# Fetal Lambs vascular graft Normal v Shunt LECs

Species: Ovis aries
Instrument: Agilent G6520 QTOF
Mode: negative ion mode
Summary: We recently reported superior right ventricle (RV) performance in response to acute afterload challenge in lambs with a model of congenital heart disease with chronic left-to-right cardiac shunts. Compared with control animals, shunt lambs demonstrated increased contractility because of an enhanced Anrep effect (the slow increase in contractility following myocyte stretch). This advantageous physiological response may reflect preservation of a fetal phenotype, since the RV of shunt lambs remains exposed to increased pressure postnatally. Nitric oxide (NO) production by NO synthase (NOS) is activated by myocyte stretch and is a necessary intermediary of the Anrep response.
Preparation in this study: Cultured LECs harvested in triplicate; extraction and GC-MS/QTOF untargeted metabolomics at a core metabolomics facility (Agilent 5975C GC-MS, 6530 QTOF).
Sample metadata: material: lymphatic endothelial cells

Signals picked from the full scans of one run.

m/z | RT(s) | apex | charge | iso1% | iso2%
150.017 | 380 | 1.4e3 | - | - | -
524.631 | 380 | 1.4e3 | - | - | -
361.842 | 382 | 3.8e3 | - | - | -
1148.003 | 382 | 2.1e3 | - | - | -
477.742 | 382 | 2.1e3 | - | - | -
885.352 | 382 | 1.8e3 | - | - | -
320.842 | 382 | 1.7e3 | - | - | -
1055.138 | 382 | 1.6e3 | - | - | -
267.059 | 382 | 1.6e3 | - | - | -
348.791 | 382 | 1.5e3 | - | - | -
248.829 | 382 | 1.4e3 | - | - | -
324.826 | 382 | 1.4e3 | - | - | -
790.489 | 382 | 1.4e3 | - | - | -
675.510 | 383 | 1.4e3 | - | - | -
359.844 | 384 | 3.2e3 | - | - | -
1058.094 | 384 | 2.4e3 | - | - | -
902.403 | 384 | 2.2e3 | - | - | -
1115.067 | 384 | 2.1e3 | - | - | -
352.783 | 384 | 2.0e3 | - | - | -
250.826 | 384 | 1.8e3 | - | - | -
943.189 | 384 | 1.8e3 | - | - | -
282.239 | 384 | 1.7e3 | - | - | -
398.855 | 384 | 1.7e3 | - | - | -
514.760 | 384 | 1.6e3 | - | - | -
116.079 | 384 | 1.3e3 | - | - | -
217.000 | 385 | 3.7e3 | - | - | -
201.027 | 385 | 3.7e3 | - | - | -
1173.998 | 385 | 1.8e3 | - | - | -
786.495 | 385 | 1.6e3 | - | - | -
1078.228 | 385 | 1.4e3 | - | - | -
146.003 | 385 | 1.3e3 | - | - | -
438.813 | 386 | 2.5e3 | - | - | -
322.837 | 386 | 2.3e3 | - | - | -
89.034 | 386 | 2.3e3 | - | - | -
906.377 | 386 | 2.2e3 | - | - | -
193.004 | 386 | 2.2e3 | - | - | -
997.166 | 386 | 2.2e3 | - | - | -
821.381 | 386 | 1.5e3 | - | - | -
552.712 | 387 | 2.4e3 | - | - | -
245.942 | 387 | 2.4e3 | - | - | -
219.102 | 387 | 1.9e3 | - | - | -
490.723 | 387 | 1.8e3 | - | - | -
1080.230 | 387 | 1.7e3 | - | - | -
292.057 | 387 | 1.6e3 | - | - | -
711.528 | 387 | 1.5e3 | - | - | -
593.632 | 387 | 1.4e3 | - | - | -
143.111 | 387 | 1.4e3 | - | - | -
192.992 | 388 | 2.2e3 | - | - | -
767.462 | 388 | 1.8e3 | - | - | -
127.056 | 389 | 4.0e3 | - | - | -
1059.223 | 389 | 2.0e3 | - | - | -
479.739 | 389 | 1.8e3 | - | - | -
192.881 | 389 | 1.7e3 | - | - | -
188.999 | 389 | 1.5e3 | - | - | -
256.904 | 389 | 1.4e3 | - | - | -
436.817 | 390 | 3.3e3 | - | - | -
378.867 | 390 | 2.2e3 | - | - | -
670.605 | 390 | 2.0e3 | - | - | -
908.377 | 390 | 1.7e3 | - | - | -
320.842 | 390 | 1.7e3 | - | - | -
1024.270 | 391 | 2.0e3 | - | - | -
650.457 | 392 | 2.4e3 | - | - | -
595.635 | 392 | 1.6e3 | - | - | -
739.379 | 392 | 1.5e3 | - | - | -
998.154 | 393 | 2.7e3 | - | - | -
434.820 | 393 | 2.3e3 | - | - | -
1174.999 | 393 | 2.1e3 | - | - | -
260.970 | 393 | 1.9e3 | - | - | -
376.864 | 393 | 1.8e3 | - | - | -
348.789 | 393 | 1.7e3 | - | - | -
1176.021 | 393 | 1.6e3 | 1 | 91 | -
324.827 | 393 | 1.5e3 | - | - | -
1061.206 | 393 | 1.5e3 | - | - | -
866.894 | 393 | 1.4e3 | - | - | -
904.399 | 394 | 2.8e3 | - | - | -
880.267 | 394 | 2.5e3 | - | - | -
610.651 | 394 | 1.9e3 | - | - | -
730.543 | 394 | 1.9e3 | - | - | -
194.877 | 394 | 1.8e3 | - | - | -
380.787 | 394 | 1.6e3 | - | - | -
421.791 | 395 | 2.0e3 | - | - | -
120.045 | 395 | 1.9e3 | - | - | -
302.973 | 395 | 1.8e3 | - | - | -
1140.162 | 395 | 1.8e3 | - | - | -
938.224 | 395 | 1.4e3 | - | - | -
822.316 | 396 | 3.0e3 | - | - | -
732.399 | 396 | 3.0e3 | - | - | -
537.687 | 396 | 2.0e3 | - | - | -
915.217 | 396 | 1.7e3 | - | - | -
1085.091 | 397 | 2.3e3 | - | - | -
363.840 | 397 | 2.1e3 | - | - | -
1078.241 | 397 | 1.5e3 | - | - | -
217.077 | 397 | 1.4e3 | - | - | -
311.152 | 397 | 1.3e3 | - | - | -
766.352 | 398 | 4.2e3 | - | - | -
853.276 | 398 | 4.0e3 | - | - | -
763.359 | 398 | 2.8e3 | - | - | -
414.781 | 398 | 1.7e3 | - | - | -
675.439 | 398 | 1.7e3 | - | - | -
788.353 | 398 | 1.6e3 | - | - | -
708.410 | 398 | 1.4e3 | - | - | -
1092.054 | 398 | 1.4e3 | - | - | -
880.914 | 398 | 1.4e3 | - | - | -
1063.211 | 398 | 1.4e3 | - | - | -
419.792 | 399 | 2.8e3 | - | - | -
826.300 | 399 | 2.7e3 | - | - | -
1116.049 | 399 | 2.7e3 | 1 | 95 | -
1024.135 | 399 | 2.3e3 | - | - | -
320.916 | 399 | 2.0e3 | - | - | -
788.498 | 399 | 1.7e3 | - | - | -
855.872 | 399 | 1.7e3 | - | - | -
96.930 | 400 | 4.2e3 | - | - | -
881.253 | 400 | 3.9e3 | - | - | -
650.454 | 400 | 3.2e3 | - | - | -
494.762 | 400 | 3.0e3 | - | - | -
967.173 | 400 | 2.9e3 | - | - | -
851.285 | 400 | 2.8e3 | - | - | -
1059.093 | 400 | 2.5e3 | - | - | -
554.709 | 400 | 2.5e3 | - | - | -
943.199 | 400 | 2.1e3 | 1 | 63 | -
881.342 | 400 | 2.1e3 | - | - | -
550.712 | 400 | 1.5e3 | - | - | -
1120.044 | 400 | 1.3e3 | - | - | -
193.020 | 401 | 1.3e3 | - | - | -
825.301 | 402 | 3.6e3 | - | - | -
732.389 | 402 | 3.1e3 | - | - | -
1115.063 | 402 | 2.6e3 | - | - | -
827.296 | 402 | 1.9e3 | - | - | -
915.227 | 402 | 1.5e3 | - | - | -
1003.134 | 402 | 1.3e3 | - | - | -
647.463 | 403 | 3.6e3 | - | - | -
791.369 | 403 | 3.2e3 | - | - | -
682.424 | 403 | 3.0e3 | - | - | -
767.350 | 403 | 3.0e3 | - | - | -
940.204 | 403 | 2.8e3 | - | - | -
1027.127 | 403 | 2.4e3 | - | - | -
939.218 | 403 | 2.0e3 | - | - | -
1173.995 | 403 | 1.8e3 | - | - | -
617.486 | 403 | 1.8e3 | - | - | -
821.379 | 403 | 1.5e3 | - | - | -
207.009 | 404 | 3.3e3 | - | - | -
732.539 | 404 | 1.8e3 | - | - | -
212.019 | 404 | 1.3e3 | - | - | -
885.348 | 405 | 2.3e3 | - | - | -
219.106 | 405 | 1.6e3 | - | - | -
448.630 | 406 | 4.9e3 | - | - | -
800.317 | 406 | 4.8e3 | - | - | -
795.332 | 406 | 4.6e3 | - | - | -
914.218 | 406 | 4.5e3 | - | - | -
793.343 | 406 | 4.3e3 | - | - | -
1144.025 | 406 | 4.2e3 | - | - | -
382.693 | 406 | 4.1e3 | - | - | -
764.355 | 406 | 3.2e3 | - | - | -
884.248 | 406 | 3.1e3 | - | - | -
941.201 | 406 | 3.0e3 | 1 | 83 | -
1089.064 | 406 | 2.6e3 | - | - | -
883.334 | 406 | 2.3e3 | - | - | -
651.453 | 406 | 2.1e3 | - | - | -
787.378 | 406 | 2.1e3 | - | - | -
318.919 | 406 | 2.1e3 | - | - | -
996.174 | 406 | 1.8e3 | - | - | -
706.415 | 406 | 1.8e3 | - | - | -
136.877 | 406 | 1.7e3 | - | - | -
1176.011 | 406 | 1.6e3 | - | - | -
708.406 | 406 | 1.5e3 | - | - | -
886.244 | 406 | 1.5e3 | - | - | -
182.964 | 406 | 1.4e3 | - | - | -
566.525 | 407 | 4.8e3 | - | - | -
824.303 | 407 | 4.1e3 | - | - | -
856.271 | 407 | 4.0e3 | - | - | -
649.457 | 407 | 3.8e3 | - | - | -
913.222 | 407 | 3.6e3 | - | - | -
624.474 | 407 | 3.0e3 | - | - | -
1147.009 | 407 | 3.0e3 | 1 | 114 | 53
1090.062 | 407 | 2.9e3 | 1 | 51 | -
508.577 | 407 | 2.8e3 | - | - | -
909.242 | 407 | 2.3e3 | - | - | -
906.383 | 407 | 2.3e3 | - | - | -
252.893 | 407 | 2.1e3 | - | - | -
325.166 | 407 | 1.7e3 | - | - | -
279.046 | 407 | 1.6e3 | - | - | -
591.510 | 407 | 1.5e3 | - | - | -
1112.109 | 407 | 1.4e3 | - | - | -
966.175 | 408 | 4.8e3 | 1 | 58 | -
674.441 | 408 | 4.4e3 | - | - | -
911.228 | 408 | 4.0e3 | - | - | -
797.326 | 408 | 3.2e3 | - | - | -
1084.089 | 408 | 3.1e3 | 1 | 84 | -
1001.146 | 408 | 2.8e3 | 1 | 90 | -
789.377 | 408 | 2.8e3 | - | - | -
1056.106 | 408 | 2.8e3 | 1 | 102 | 102
1118.038 | 408 | 2.5e3 | 1 | 73 | -
254.890 | 408 | 2.4e3 | - | - | -
1138.183 | 408 | 2.1e3 | - | - | -
256.890 | 408 | 2.0e3 | - | - | -
1113.096 | 408 | 1.8e3 | - | - | -
858.267 | 408 | 1.8e3 | - | - | -
823.307 | 409 | 4.4e3 | - | - | -
388.683 | 409 | 3.6e3 | - | - | -
1024.134 | 409 | 2.3e3 | - | - | -
1143.025 | 409 | 2.3e3 | - | - | -
916.215 | 409 | 2.2e3 | - | - | -
612.654 | 409 | 2.1e3 | - | - | -
1034.106 | 409 | 2.1e3 | - | - | -
556.703 | 409 | 1.7e3 | - | - | -
978.850 | 409 | 1.6e3 | - | - | -
1082.174 | 409 | 1.5e3 | - | - | -
590.512 | 409 | 1.3e3 | - | - | -
116.972 | 411 | 3.8e3 | - | - | -
1115.213 | 411 | 3.0e3 | - | - | -
359.867 | 411 | 2.6e3 | - | - | -
242.968 | 411 | 2.4e3 | - | - | -
477.786 | 411 | 1.8e3 | - | - | -
214.833 | 411 | 1.6e3 | - | - | -
479.780 | 411 | 1.4e3 | - | - | -
187.031 | 412 | 3.4e3 | - | - | -
853.381 | 413 | 4.7e3 | - | - | -
240.970 | 413 | 4.4e3 | - | - | -
292.845 | 413 | 2.7e3 | - | - | -
419.824 | 413 | 2.2e3 | - | - | -
130.041 | 413 | 1.9e3 | - | - | -
1030.011 | 413 | 1.7e3 | - | - | -
279.061 | 413 | 1.7e3 | - | - | -
118.970 | 413 | 1.5e3 | - | - | -
733.467 | 413 | 1.4e3 | - | - | -
466.721 | 413 | 1.3e3 | - | - | -
866.004 | 414 | 2.1e3 | - | - | -
59.014 | 414 | 2.1e3 | - | - | -
378.893 | 414 | 1.8e3 | - | - | -
788.445 | 414 | 1.7e3 | - | - | -
256.899 | 414 | 1.7e3 | - | - | -
294.843 | 414 | 1.7e3 | - | - | -
235.007 | 414 | 1.6e3 | - | - | -
412.818 | 414 | 1.6e3 | - | - | -
179.011 | 414 | 1.5e3 | - | - | -
880.021 | 415 | 3.3e3 | - | - | -
244.964 | 415 | 1.8e3 | - | - | -
417.820 | 415 | 1.7e3 | - | - | -
1025.281 | 415 | 1.3e3 | - | - | -
1114.222 | 417 | 2.0e3 | - | - | -
672.675 | 417 | 1.5e3 | - | - | -
652.523 | 417 | 1.4e3 | - | - | -
556.756 | 418 | 1.7e3 | - | - | -
305.217 | 418 | 1.6e3 | - | - | -
1142.329 | 418 | 1.6e3 | - | - | -
588.575 | 418 | 1.4e3 | - | - | -
192.066 | 419 | 4.0e3 | - | - | -
732.473 | 419 | 3.2e3 | - | - | -
821.426 | 419 | 2.2e3 | - | - | -
1061.222 | 419 | 1.9e3 | - | - | -
591.567 | 419 | 1.9e3 | - | - | -
535.737 | 419 | 1.5e3 | - | - | -
350.806 | 419 | 1.5e3 | - | - | -
1172.178 | 419 | 1.4e3 | - | - | -
883.442 | 420 | 2.6e3 | - | - | -
675.510 | 420 | 2.0e3 | - | - | -
730.624 | 420 | 1.9e3 | - | - | -
1083.256 | 420 | 1.6e3 | - | - | -
382.808 | 420 | 1.4e3 | - | - | -
245.951 | 421 | 1.6e3 | - | - | -
416.806 | 421 | 1.4e3 | - | - | -
1174.166 | 422 | 1.9e3 | - | - | -
788.453 | 422 | 1.5e3 | - | - | -
380.815 | 422 | 1.4e3 | - | - | -
300.991 | 423 | 2.1e3 | - | - | -
885.449 | 423 | 1.9e3 | - | - | -
907.418 | 424 | 1.4e3 | - | - | -
178.050 | 424 | 1.4e3 | - | - | -
1104.881 | 424 | 1.4e3 | - | - | -
243.955 | 425 | 2.4e3 | - | - | -
1140.316 | 425 | 1.9e3 | - | - | -
450.663 | 425 | 1.8e3 | - | - | -
121.037 | 425 | 1.7e3 | - | - | -
1054.289 | 425 | 1.6e3 | - | - | -
881.446 | 427 | 2.6e3 | - | - | -
1016.984 | 427 | 1.4e3 | - | - | -
1085.228 | 428 | 3.1e3 | - | - | -
994.030 | 428 | 1.4e3 | - | - | -
311.169 | 429 | 1.8e3 | - | - | -
214.836 | 429 | 1.6e3 | - | - | -
705.490 | 429 | 1.4e3 | - | - | -
1024.270 | 430 | 2.6e3 | - | - | -
589.570 | 430 | 1.9e3 | - | - | -
996.304 | 430 | 1.8e3 | - | - | -
242.967 | 431 | 2.0e3 | - | - | -
614.558 | 431 | 2.0e3 | - | - | -
157.123 | 431 | 2.0e3 | - | - | -
820.442 | 431 | 1.6e3 | - | - | -
1112.240 | 431 | 1.5e3 | - | - | -
1033.245 | 431 | 1.3e3 | - | - | -
1198.232 | 431 | 1.3e3 | - | - | -
1085.236 | 433 | 3.4e3 | - | - | -
997.287 | 433 | 3.0e3 | - | - | -
1143.184 | 433 | 2.8e3 | - | - | -
187.035 | 434 | 4.0e3 | - | - | -
252.903 | 434 | 2.2e3 | - | - | -
821.404 | 434 | 2.2e3 | - | - | -
1112.256 | 434 | 1.7e3 | - | - | -
1057.245 | 435 | 3.8e3 | - | - | -
732.481 | 435 | 3.3e3 | - | - | -
908.501 | 435 | 1.8e3 | - | - | -
256.897 | 436 | 2.0e3 | - | - | -
498.800 | 436 | 1.3e3 | - | - | -
188.911 | 437 | 2.0e3 | - | - | -
320.936 | 437 | 1.5e3 | - | - | -
121.039 | 437 | 1.5e3 | - | - | -
705.485 | 437 | 1.3e3 | - | - | -
1003.272 | 438 | 1.7e3 | - | - | -
819.488 | 438 | 1.4e3 | - | - | -
1084.238 | 439 | 3.3e3 | - | - | -
280.236 | 439 | 1.6e3 | - | - | -
649.613 | 439 | 1.4e3 | - | - | -
440.843 | 439 | 1.3e3 | - | - | -
311.170 | 440 | 2.0e3 | - | - | -
866.996 | 440 | 1.6e3 | - | - | -
821.478 | 440 | 1.6e3 | - | - | -
883.370 | 441 | 4.8e3 | - | - | -
319.231 | 441 | 1.7e3 | - | - | -
178.051 | 441 | 1.4e3 | - | - | -
978.978 | 442 | 1.9e3 | - | - | -
1082.314 | 442 | 1.8e3 | - | - | -
1142.322 | 442 | 1.7e3 | - | - | -
881.361 | 443 | 4.4e3 | - | - | -
996.299 | 443 | 2.1e3 | - | - | -
788.455 | 443 | 1.5e3 | - | - | -
1031.978 | 444 | 3.0e3 | 1 | 45 | -
848.389 | 444 | 1.5e3 | - | - | -
376.895 | 444 | 1.4e3 | - | - | -
324.845 | 444 | 1.3e3 | - | - | -
201.030 | 445 | 2.1e3 | - | - | -
262.973 | 445 | 1.6e3 | - | - | -
705.495 | 445 | 1.4e3 | - | - | -
390.707 | 445 | 1.4e3 | - | - | -
883.354 | 446 | 4.7e3 | - | - | -
210.958 | 446 | 2.8e3 | - | - | -
1025.287 | 446 | 1.6e3 | - | - | -
1106.865 | 446 | 1.4e3 | - | - | -
305.217 | 447 | 2.5e3 | - | - | -
212.955 | 447 | 1.7e3 | - | - | -
152.948 | 447 | 1.5e3 | - | - | -
959.965 | 447 | 1.5e3 | - | - | -
995.339 | 448 | 1.5e3 | - | - | -
732.470 | 449 | 3.3e3 | 1 | 52 | -
790.582 | 449 | 1.7e3 | - | - | -
1126.183 | 449 | 1.5e3 | - | - | -
1015.983 | 451 | 4.9e3 | 1 | 30 | -
1024.274 | 451 | 2.5e3 | - | - | -
291.200 | 451 | 2.0e3 | - | - | -
283.264 | 452 | 4.0e3 | - | - | -
1082.308 | 452 | 1.6e3 | - | - | -
964.329 | 452 | 1.4e3 | - | - | -
1142.200 | 453 | 3.0e3 | - | - | -
282.252 | 453 | 2.3e3 | - | - | -
959.973 | 453 | 1.5e3 | - | - | -
1084.239 | 454 | 3.5e3 | - | - | -
909.356 | 454 | 2.8e3 | - | - | -
1119.193 | 454 | 2.1e3 | 1 | 95 | -
1175.162 | 454 | 2.1e3 | - | - | -
968.999 | 454 | 1.9e3 | - | - | -
879.415 | 454 | 1.9e3 | - | - | -
944.308 | 454 | 1.4e3 | - | - | -
733.548 | 454 | 1.4e3 | - | - | -
789.471 | 455 | 3.0e3 | - | - | -
769.436 | 455 | 2.0e3 | - | - | -
201.113 | 456 | 1.5e3 | - | - | -
906.495 | 457 | 2.7e3 | - | - | -
325.187 | 457 | 2.2e3 | - | - | -
143.107 | 457 | 1.5e3 | - | - | -
788.434 | 458 | 1.7e3 | - | - | -
276.948 | 458 | 1.6e3 | - | - | -
191.013 | 458 | 1.4e3 | - | - | -
1055.263 | 459 | 2.2e3 | - | - | -
212.956 | 459 | 1.6e3 | - | - | -
907.420 | 459 | 1.6e3 | - | - | -
243.956 | 459 | 1.5e3 | - | - | -
325.185 | 460 | 2.4e3 | - | - | -
1113.242 | 460 | 2.2e3 | - | - | -
614.716 | 460 | 1.5e3 | - | - | -
1177.149 | 460 | 1.5e3 | - | - | -
1025.277 | 460 | 1.4e3 | - | - | -
735.470 | 461 | 4.2e3 | - | - | -
1142.191 | 461 | 2.7e3 | - | - | -
1174.157 | 461 | 2.1e3 | - | - | -
218.925 | 461 | 1.4e3 | - | - | -
256.896 | 462 | 1.6e3 | - | - | -
1126.195 | 462 | 1.4e3 | - | - | -
881.446 | 464 | 2.8e3 | - | - | -
121.043 | 464 | 2.7e3 | - | - | -
882.996 | 464 | 2.3e3 | - | - | -
710.479 | 464 | 1.3e3 | - | - | -
216.926 | 464 | 1.3e3 | - | - | -
707.486 | 465 | 2.4e3 | - | - | -
137.038 | 465 | 1.7e3 | - | - | -
646.533 | 466 | 2.6e3 | - | - | -
821.425 | 466 | 2.5e3 | - | - | -
1175.154 | 466 | 2.0e3 | - | - | -
201.033 | 466 | 1.6e3 | - | - | -
964.330 | 466 | 1.4e3 | - | - | -
967.310 | 467 | 3.5e3 | - | - | -
1002.262 | 467 | 2.3e3 | - | - | -
